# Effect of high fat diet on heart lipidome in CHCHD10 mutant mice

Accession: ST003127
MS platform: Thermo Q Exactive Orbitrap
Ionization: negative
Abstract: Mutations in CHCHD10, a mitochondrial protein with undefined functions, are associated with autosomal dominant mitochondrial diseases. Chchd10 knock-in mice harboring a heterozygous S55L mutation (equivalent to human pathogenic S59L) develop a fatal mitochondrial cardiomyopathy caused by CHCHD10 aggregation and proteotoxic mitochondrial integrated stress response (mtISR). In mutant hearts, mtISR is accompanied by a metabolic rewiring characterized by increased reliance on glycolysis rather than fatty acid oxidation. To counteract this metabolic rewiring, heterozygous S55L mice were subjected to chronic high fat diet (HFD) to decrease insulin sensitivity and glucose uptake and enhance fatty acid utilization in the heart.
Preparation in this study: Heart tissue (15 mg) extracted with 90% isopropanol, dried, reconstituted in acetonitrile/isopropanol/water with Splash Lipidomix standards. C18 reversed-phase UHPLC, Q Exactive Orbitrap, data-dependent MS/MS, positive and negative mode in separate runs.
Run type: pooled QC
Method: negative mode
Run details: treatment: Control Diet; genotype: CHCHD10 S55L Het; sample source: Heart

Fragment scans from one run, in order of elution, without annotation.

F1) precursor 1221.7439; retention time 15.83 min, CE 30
{"data": [[306.0841,999],[87.0087,982],[1056.6252,669],[155.9675,597],[348.1506,574],[1119.0667,556],[74.0246,554],[942.1138,549],[324.7447,495],[68.9265,400]]}

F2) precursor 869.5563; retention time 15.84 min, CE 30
{"data": [[403.2604,999],[112.9856,949],[78.9590,922],[241.0124,876],[303.2349,860],[869.5468,855],[390.9941,240],[391.2023,227],[299.9985,211],[60.9111,201],[123.0771,200],[94.8679,197],[50.0742,179],[122.8950,175]]}

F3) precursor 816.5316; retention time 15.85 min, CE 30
{"data": [[279.2323,999],[766.5403,80],[717.4752,61],[154.9456,57],[318.7018,54],[82.9339,51]]}

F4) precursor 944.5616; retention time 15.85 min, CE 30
{"data": [[112.9856,999],[406.1369,92],[344.3953,89],[296.6760,86]]}

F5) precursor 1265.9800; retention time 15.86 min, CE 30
{"data": [[1138.3210,999],[814.3519,814],[103.9139,696],[211.8807,658]]}

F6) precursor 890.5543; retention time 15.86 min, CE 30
{"data": [[255.2329,999],[152.9958,376],[824.1425,89],[244.1662,79],[230.9976,66],[273.9304,65]]}

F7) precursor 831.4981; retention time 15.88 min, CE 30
{"data": [[281.2488,999],[279.2323,916],[303.2318,874],[304.2360,539],[763.5002,486],[407.7729,131],[109.0881,130],[260.2462,130],[280.2379,127],[129.9357,124],[494.4925,123]]}

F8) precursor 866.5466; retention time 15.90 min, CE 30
{"data": [[279.2330,999],[329.2495,361],[168.0432,282],[228.8560,192],[381.1920,190],[61.9878,188],[110.0260,162],[54.0815,150]]}

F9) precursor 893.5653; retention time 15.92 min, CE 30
{"data": [[61.9880,999],[112.9858,65],[239.1067,56],[520.3554,55],[80.0073,42]]}

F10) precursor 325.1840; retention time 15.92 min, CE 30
{"data": [[325.1841,999],[183.0118,72],[147.6340,20],[187.7459,18],[78.2892,16],[57.0633,14],[70.8394,14],[51.5585,13],[58.2024,13]]}

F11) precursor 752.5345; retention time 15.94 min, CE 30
{"data": [[241.2170,999],[152.9955,400],[78.9589,235],[377.2095,213],[288.2933,190],[665.4987,154],[287.2854,152],[395.2165,118],[666.5042,74],[741.7848,40],[573.5641,38],[157.9212,33],[185.9826,30],[56.9873,29]]}

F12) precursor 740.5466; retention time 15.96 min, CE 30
{"data": [[288.2926,999],[241.2171,435],[740.5500,279],[152.9959,41],[171.0062,39],[288.3257,22],[415.2937,21]]}

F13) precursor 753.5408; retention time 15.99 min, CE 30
{"data": [[241.2171,999],[152.9957,413],[288.2924,326],[666.5100,258],[78.9589,217],[377.2100,196],[395.2188,74],[753.5394,63],[424.2856,50],[96.9694,38]]}

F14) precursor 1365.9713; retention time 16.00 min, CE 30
{"data": [[1231.6436,999],[640.1196,851],[94.9555,837],[572.6978,834],[378.1822,817],[322.0515,727]]}

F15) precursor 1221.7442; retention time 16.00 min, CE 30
{"data": [[87.0090,999],[306.0836,863],[1101.1840,853],[539.7574,798],[313.8986,783],[74.0245,721],[78.0330,564]]}

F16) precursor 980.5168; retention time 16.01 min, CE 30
{"data": [[174.9560,999],[146.9612,853],[245.3094,77],[900.1615,72],[237.9270,71],[434.3874,71],[604.4742,70],[509.3891,61],[50.9565,45]]}

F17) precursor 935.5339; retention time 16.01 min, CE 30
{"data": [[61.9879,999],[129.9758,475],[128.9596,207],[682.5027,159],[128.0349,151],[689.1349,149],[255.2362,131],[708.0587,131],[174.8269,124],[84.0715,117]]}

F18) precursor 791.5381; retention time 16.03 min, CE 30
{"data": [[255.2329,999],[256.2361,363],[328.2341,290],[490.7307,183],[325.8614,181],[78.9589,168],[322.1386,148],[82.8831,128]]}

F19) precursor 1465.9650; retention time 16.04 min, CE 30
{"data": [[565.4282,999],[218.9457,763],[591.5123,687],[51.0401,525]]}

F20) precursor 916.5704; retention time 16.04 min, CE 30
{"data": [[281.2480,999],[152.9957,162],[517.2826,90],[417.2345,81],[405.7155,80],[489.5465,80],[78.9591,76],[263.8604,74],[141.1054,73],[87.1122,68],[102.8533,67],[71.0547,60]]}

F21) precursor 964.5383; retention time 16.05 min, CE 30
{"data": [[158.9770,999],[130.9833,997],[115.9202,956],[422.7464,268],[932.6790,254],[219.9994,232],[433.1433,211],[298.0710,202]]}

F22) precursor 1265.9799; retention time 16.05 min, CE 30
{"data": [[440.4012,999],[1183.4222,983],[938.7215,933],[380.3245,830],[84.9466,677],[59.0513,658]]}

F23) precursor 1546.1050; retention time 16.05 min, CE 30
{"data": [[288.2926,999],[241.2172,404],[740.5400,244],[91.8091,119],[1513.0508,72],[807.6372,66],[454.0708,63],[1000.1133,62],[152.9961,57],[160.3857,56],[93.1068,52],[114.1830,50],[173.4988,48],[100.5583,46]]}

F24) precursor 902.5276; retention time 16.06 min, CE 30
{"data": [[96.9695,999],[96.9597,470],[78.9589,335],[355.2630,144],[850.5561,123],[675.6693,113],[697.4255,103],[410.1651,92],[286.9248,88],[72.9380,82],[129.9213,78],[53.9869,78]]}

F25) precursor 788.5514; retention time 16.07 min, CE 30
{"data": [[279.2330,999],[329.2481,400],[241.2169,233],[265.2173,162],[728.5181,89],[140.0115,65],[255.2334,50],[279.2622,50],[676.1622,47],[540.9285,45],[343.8513,40],[149.0367,37],[348.9109,36]]}

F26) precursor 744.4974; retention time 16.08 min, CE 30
{"data": [[327.2318,999],[279.2332,796],[288.2932,695],[289.2975,528],[676.6594,521],[345.0695,511],[613.5844,497],[78.9590,485],[542.5308,485],[222.7432,390],[69.0690,385]]}

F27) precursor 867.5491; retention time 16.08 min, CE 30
{"data": [[61.9880,999]]}

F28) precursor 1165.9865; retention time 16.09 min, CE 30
{"data": [[367.3863,999],[698.3993,898],[945.7441,823],[380.8372,759],[450.8538,729]]}

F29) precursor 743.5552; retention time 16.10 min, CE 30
{"data": [[289.2962,999],[290.2993,742],[288.2920,625],[743.5552,556],[241.2165,377],[242.2211,209],[291.3031,112],[369.1850,110],[528.6129,109],[429.6775,104],[243.2224,104],[542.5544,91]]}

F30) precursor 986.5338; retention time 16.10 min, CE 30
{"data": [[112.9858,999],[180.9727,168],[641.5507,139],[650.0103,138],[303.9451,132],[559.7042,127],[299.2066,120]]}

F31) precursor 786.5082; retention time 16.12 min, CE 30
{"data": [[279.2328,999],[327.2338,519],[283.2432,260],[57.0777,218]]}

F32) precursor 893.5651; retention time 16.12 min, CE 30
{"data": [[61.9880,999],[697.1218,201],[874.1798,180],[609.7793,176],[88.0036,173],[72.0209,119]]}

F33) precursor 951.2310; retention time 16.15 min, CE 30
{"data": [[91.0220,999],[165.0403,939],[223.0279,714],[947.9318,143],[400.8626,139],[888.3383,138],[313.2222,112],[75.0348,107],[57.9109,103],[54.0785,88]]}

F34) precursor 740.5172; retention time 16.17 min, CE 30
{"data": [[288.2924,999],[241.2171,359],[152.9956,74],[279.2326,45],[280.2360,43],[171.0065,38],[78.9589,30],[287.2865,23]]}

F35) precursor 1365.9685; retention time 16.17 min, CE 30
{"data": [[91.8059,999],[91.8110,539],[569.5744,512],[329.7910,465],[529.4625,452],[260.6268,425],[226.5124,417],[237.6339,390],[72.2695,368],[95.7815,351],[74.6161,336],[56.5245,321]]}

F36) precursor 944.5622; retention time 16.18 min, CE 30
{"data": [[112.9855,999],[648.5541,79],[851.1672,66],[68.6868,60],[73.5258,56],[86.1766,56],[115.4628,55],[67.4044,52],[204.3710,52],[53.7294,51],[59.1376,48]]}

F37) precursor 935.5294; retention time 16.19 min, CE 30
{"data": [[61.9880,999],[128.9596,256],[129.9760,197],[98.9659,137]]}

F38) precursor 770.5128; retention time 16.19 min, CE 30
{"data": [[327.2332,999],[283.2431,603],[460.2803,510],[770.5042,221],[78.9587,212],[475.0253,169],[302.9348,167],[205.9854,160],[188.9704,141],[696.4957,140],[196.0378,135],[100.0693,134],[552.1555,134],[376.4579,133]]}

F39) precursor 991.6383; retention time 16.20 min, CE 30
{"data": [[186.0769,999],[978.8363,76],[712.5840,74],[348.2298,74],[168.0655,68],[917.9371,66],[547.8904,63],[246.8492,59],[113.9439,58],[84.0720,57],[54.0749,55]]}

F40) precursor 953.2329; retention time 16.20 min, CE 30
{"data": [[165.0404,999],[91.0220,956],[223.0279,636],[810.8988,180],[149.0092,157],[531.8998,148],[560.7366,131],[625.3101,126],[133.1236,122],[162.1510,122],[290.1122,118],[213.1882,113],[395.4026,109],[162.0080,108]]}

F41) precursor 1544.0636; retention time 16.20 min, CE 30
{"data": [[279.2327,999],[738.5062,141],[91.8072,85],[294.1099,47],[116.2839,43],[191.9895,41],[894.9514,41],[196.0370,40],[156.1696,39],[638.6269,38],[137.0919,38],[76.8376,38],[233.2323,36],[626.4554,36]]}

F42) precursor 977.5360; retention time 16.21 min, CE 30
{"data": [[283.2632,999],[909.5422,872],[241.0104,350],[968.0905,256],[553.6290,238],[500.1607,207],[223.0007,200],[169.8630,184],[206.8819,179],[71.0768,159],[100.0919,149],[60.9137,145],[64.9764,142]]}

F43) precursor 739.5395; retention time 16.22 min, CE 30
{"data": [[279.2327,999],[280.2361,679],[287.2861,83],[288.2919,58],[241.2175,56],[140.0116,56],[196.0378,32],[78.9590,30],[476.2770,24],[477.2818,21]]}

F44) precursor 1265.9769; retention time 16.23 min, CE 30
{"data": [[810.6273,999],[597.5487,954],[543.3686,941],[595.1066,928],[385.8492,815],[73.9719,722]]}

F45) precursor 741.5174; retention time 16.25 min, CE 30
{"data": [[288.2925,999],[289.2959,620],[241.2173,360],[242.2205,209],[280.2364,145],[152.9956,142],[279.2330,122],[281.2390,100],[78.9589,60],[282.2426,40],[171.0066,23]]}

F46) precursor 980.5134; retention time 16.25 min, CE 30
{"data": [[174.9562,999],[146.9611,723],[120.9993,118],[167.0417,115],[514.4713,114],[57.9679,85]]}

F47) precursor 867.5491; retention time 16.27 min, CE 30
{"data": [[61.9880,999],[281.2487,61],[327.9529,29],[191.9617,28],[561.3295,27],[305.1494,26],[58.9592,20]]}

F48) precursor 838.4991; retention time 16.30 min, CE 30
{"data": [[327.2334,999],[770.5068,643],[283.2442,477],[331.2641,233],[460.2816,222],[78.9588,207],[140.0119,178],[279.2329,151],[269.2483,146],[729.4753,121],[753.6530,115],[442.9260,112],[442.2691,110],[187.7804,98]]}

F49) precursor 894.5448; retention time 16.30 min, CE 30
{"data": [[61.9880,999],[255.2337,278],[112.9855,160],[861.9199,156],[283.2448,153],[728.7874,151],[842.3192,141],[327.2352,139],[250.0914,118],[163.0298,118],[120.8363,114],[105.9710,109]]}

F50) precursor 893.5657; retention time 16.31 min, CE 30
{"data": [[61.9880,999],[621.2249,78],[113.1470,74],[80.9250,65],[113.0064,61]]}

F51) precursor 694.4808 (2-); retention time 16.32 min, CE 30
{"data": [[303.2328,999],[694.4792,247],[408.2545,114],[569.9578,81],[481.9076,74],[1151.1936,68],[482.9029,62],[1299.0533,61],[177.5766,59],[423.8654,58],[1167.5582,58],[140.0107,58],[472.7440,57],[399.3232,55]]}

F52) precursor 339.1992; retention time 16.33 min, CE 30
{"data": [[339.2000,999],[183.0117,43],[138.0467,24],[288.9081,23]]}

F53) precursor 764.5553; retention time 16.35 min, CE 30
{"data": [[61.9880,999],[687.5406,184],[168.0424,52],[699.6497,48],[303.2334,44],[748.9606,43],[556.9993,42],[175.2212,35],[68.0892,32],[75.0720,30],[58.0835,29]]}

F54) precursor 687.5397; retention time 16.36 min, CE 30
{"data": [[687.5452,999],[168.0433,805],[78.9590,719],[97.0412,72],[154.8988,68],[152.8730,57]]}

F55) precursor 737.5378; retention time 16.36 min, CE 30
{"data": [[279.2328,999],[687.5442,455],[168.0428,312],[78.9589,231],[279.2636,24],[140.0116,20]]}

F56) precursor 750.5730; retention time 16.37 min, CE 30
{"data": [[227.2015,999],[255.2328,882],[690.5044,318],[78.9590,115],[168.0430,104],[256.2371,26],[228.2050,24],[689.5455,23],[224.0691,20],[169.0464,20]]}

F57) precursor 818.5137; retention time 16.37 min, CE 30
{"data": [[112.9855,999],[509.3958,105],[338.6659,80],[599.4208,65],[78.0484,55]]}

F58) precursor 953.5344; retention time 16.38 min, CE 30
{"data": [[305.2481,999],[241.0110,935],[91.0215,719],[785.8008,647],[281.2491,646],[772.4025,551],[109.0993,515],[555.1594,491],[96.9162,480],[55.9990,434],[111.1353,423],[173.9244,414],[58.9837,406]]}

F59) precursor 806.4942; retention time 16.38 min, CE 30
{"data": [[279.2328,999],[102.9566,137],[738.5078,76],[637.5765,59],[78.9588,58],[277.2160,46],[692.5717,41],[60.8899,37],[88.0525,33]]}

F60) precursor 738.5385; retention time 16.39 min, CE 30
{"data": [[279.2328,999],[277.2173,60],[281.2483,53],[688.5488,53],[78.9590,50],[168.0430,39],[140.0116,38],[196.0377,33],[305.2488,29],[280.2364,22]]}

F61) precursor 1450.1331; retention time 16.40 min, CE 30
{"data": [[687.5425,999],[168.0428,943],[688.5466,842],[78.9590,692],[301.2289,60],[412.1472,59],[739.5411,59],[183.0338,52],[296.1627,48],[106.0339,47],[62.0706,39]]}

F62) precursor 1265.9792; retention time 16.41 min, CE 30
{"data": [[979.3205,999],[438.2958,825],[396.7787,790],[148.9264,650],[54.0066,610],[52.9573,570]]}

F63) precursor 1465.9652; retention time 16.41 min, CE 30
{"data": [[1211.0831,999],[329.8080,831],[116.8392,754],[145.8657,687]]}

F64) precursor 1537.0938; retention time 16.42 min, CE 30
{"data": [[283.2642,999],[152.9960,459],[91.8076,380],[78.9589,230],[419.2560,166],[1391.5557,70],[747.4897,70],[834.5160,60],[437.2660,57],[522.1912,56],[409.9989,56],[480.4757,55],[845.1180,53],[268.4963,51]]}

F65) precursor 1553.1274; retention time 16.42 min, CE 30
{"data": [[687.5433,999],[91.8066,660],[168.0427,658],[78.9589,421],[1192.2255,159],[1073.6815,145],[705.9693,139],[1053.2198,135],[853.9199,122],[732.4286,114],[74.7876,101],[77.4402,95],[51.3764,76]]}

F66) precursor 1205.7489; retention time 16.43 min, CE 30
{"data": [[87.0085,999],[1137.5715,743],[1058.0463,562],[717.0977,550],[290.0883,528],[726.6888,522],[1107.1309,511],[370.4088,496],[90.9078,399]]}

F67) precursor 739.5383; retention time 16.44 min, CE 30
{"data": [[279.2328,999],[280.2362,651],[78.9590,404],[687.5469,368],[168.0430,366],[277.2169,200],[281.2476,163],[278.2208,139],[689.5513,110],[282.2516,86],[140.0119,82],[288.2923,66],[287.2870,65],[196.0388,65]]}

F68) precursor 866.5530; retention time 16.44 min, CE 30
{"data": [[255.2323,999],[152.9960,360],[303.2319,157],[391.2261,120],[866.5505,117],[61.9878,95],[855.6025,79],[453.6616,75],[126.8868,72],[152.8093,71],[82.0774,65],[56.9688,54],[50.0267,49]]}

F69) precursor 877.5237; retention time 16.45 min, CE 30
{"data": [[281.2484,999],[174.9561,677],[327.2332,430],[282.2512,413],[817.5630,379],[146.9607,368],[328.2361,259],[283.2427,218],[816.5449,142],[168.0432,80],[279.2318,74],[78.9588,71],[284.2456,68],[224.0688,52]]}

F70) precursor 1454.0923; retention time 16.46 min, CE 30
{"data": [[168.0428,999],[687.5377,921],[78.9588,918],[688.5485,809],[1374.5720,599],[1336.5331,588],[1057.0309,529],[1336.8772,519],[1137.4717,507],[390.8391,498],[590.9101,476],[465.3942,448],[342.2422,435],[288.9460,403]]}

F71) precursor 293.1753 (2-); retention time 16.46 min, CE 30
{"data": [[221.1545,999],[236.1050,979],[220.1470,352],[193.1594,260],[293.1755,246],[249.1860,101],[233.0074,54],[71.0136,47],[91.8066,45],[192.1160,32],[291.0113,26],[237.2054,26],[109.6622,26],[71.6162,25]]}

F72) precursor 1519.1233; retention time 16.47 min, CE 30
{"data": [[112.9856,999],[91.8072,779],[627.2258,280],[351.1746,262],[52.9280,259],[372.5925,240],[143.9189,237],[248.8840,237],[136.6714,228],[81.3386,227],[102.4892,214],[80.0289,211],[52.0747,201],[117.9466,197]]}

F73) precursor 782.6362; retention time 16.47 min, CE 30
{"data": [[722.6171,999],[78.9590,766],[168.0431,709],[114.8930,44],[644.1447,42],[314.3896,41],[211.2417,40],[260.0553,38],[86.0721,35]]}

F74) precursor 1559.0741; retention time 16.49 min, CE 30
{"data": [[283.2652,999],[152.9960,868],[1195.2737,265],[1207.4941,234],[848.0604,225],[599.2809,217],[78.9587,214],[363.9807,205],[168.0419,190],[103.9551,186],[203.3933,167],[56.2187,149]]}

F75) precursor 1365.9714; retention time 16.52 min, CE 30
{"data": [[391.0413,999],[601.0239,856],[299.6747,757],[170.9843,725]]}

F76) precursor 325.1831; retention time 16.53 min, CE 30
{"data": [[325.1843,999],[183.0124,67],[61.9436,15],[73.0551,14],[72.9083,14]]}

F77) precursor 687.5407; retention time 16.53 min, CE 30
{"data": [[687.5449,999],[78.9589,953],[168.0428,910],[404.6625,44],[501.5820,41],[612.5483,39],[562.0343,38],[302.0381,38],[275.3427,37],[448.0312,35]]}

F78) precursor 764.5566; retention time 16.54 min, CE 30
{"data": [[61.9880,999],[687.5429,148],[168.0427,81],[78.9588,50],[153.0478,42],[56.0343,40],[215.1738,40],[333.9434,40],[386.7108,38],[487.1094,36],[214.0496,34],[249.3053,34],[155.9623,31]]}

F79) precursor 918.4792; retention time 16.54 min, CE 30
{"data": [[295.9856,999],[254.9581,433],[283.2637,396],[112.9859,373],[918.4698,353],[180.9220,345],[78.9585,273],[152.9957,255],[204.1267,228],[54.0269,214],[68.9163,176]]}

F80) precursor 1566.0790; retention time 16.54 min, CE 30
{"data": [[283.2647,999],[152.9955,610],[91.8055,426],[284.2671,164],[78.9589,144],[419.2526,130],[1523.0583,96],[240.0962,92],[1035.8324,91],[152.3790,90],[729.7540,86],[591.0464,85],[285.6171,75],[53.2599,72]]}

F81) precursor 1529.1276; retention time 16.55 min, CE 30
{"data": [[687.5409,999],[168.0428,960],[91.8066,724],[1456.1373,256],[1077.9066,218],[974.1050,209],[815.2404,207],[78.9589,200],[1096.9539,193],[506.1034,190],[777.5964,189],[125.6610,181],[408.1766,169],[174.3798,160]]}

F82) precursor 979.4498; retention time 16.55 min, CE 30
{"data": [[537.1901,999],[491.1904,605],[332.1794,579],[226.9394,550],[351.2852,526],[522.7049,493],[207.7666,489],[142.0900,472],[74.0370,389]]}

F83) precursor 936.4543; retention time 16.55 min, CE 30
{"data": [[78.9589,999],[152.9956,542],[560.9648,328],[505.7018,318],[659.9272,310],[437.2661,306],[167.9927,247]]}

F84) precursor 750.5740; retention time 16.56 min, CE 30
{"data": [[227.2016,999],[255.2330,763],[690.5332,450],[168.0430,318],[78.9590,293],[303.2323,111],[267.2339,105],[689.5507,100],[169.0465,82],[170.0471,58],[80.9633,24],[255.2065,24],[228.2050,23],[224.0683,21]]}

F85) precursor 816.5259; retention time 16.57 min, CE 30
{"data": [[303.2332,999],[255.2326,669],[112.9854,546],[766.5389,400],[168.0430,71],[78.9589,55],[464.2119,43],[778.6517,42],[367.4102,42],[279.2347,36],[60.9651,33]]}

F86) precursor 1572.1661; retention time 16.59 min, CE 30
{"data": [[283.2655,999],[152.9956,636],[91.8054,267],[91.8103,176],[1438.7681,160],[538.6726,151],[101.1531,118],[190.1012,115],[100.4976,111],[143.5090,110],[54.8196,108],[183.8343,107],[59.6012,92]]}

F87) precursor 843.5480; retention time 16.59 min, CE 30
{"data": [[61.9880,999],[837.7451,38],[481.3005,31],[807.3570,28],[77.0276,27],[101.1106,25],[54.0469,20]]}

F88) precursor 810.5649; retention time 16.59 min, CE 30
{"data": [[255.2324,999],[152.9958,646],[283.2645,431],[78.9589,351],[331.2635,175],[279.2323,154],[301.2179,150],[750.5355,136],[795.4874,124],[723.4964,123],[256.2358,103],[581.5571,86],[265.8227,84],[61.8966,64]]}

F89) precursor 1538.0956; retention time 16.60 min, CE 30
{"data": [[283.2645,999],[152.9958,440],[284.2672,240],[78.9589,102],[834.5328,80],[713.7239,73],[1055.2917,69],[191.1425,57],[86.6765,54],[115.9389,52],[278.5544,51]]}

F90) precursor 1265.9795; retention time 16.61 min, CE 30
{"data": [[91.8095,999],[233.6781,561],[109.5763,548],[154.6881,498],[78.5788,440],[58.3861,373]]}

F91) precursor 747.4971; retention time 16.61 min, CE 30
{"data": [[687.5444,999],[168.0429,733],[78.9589,603]]}
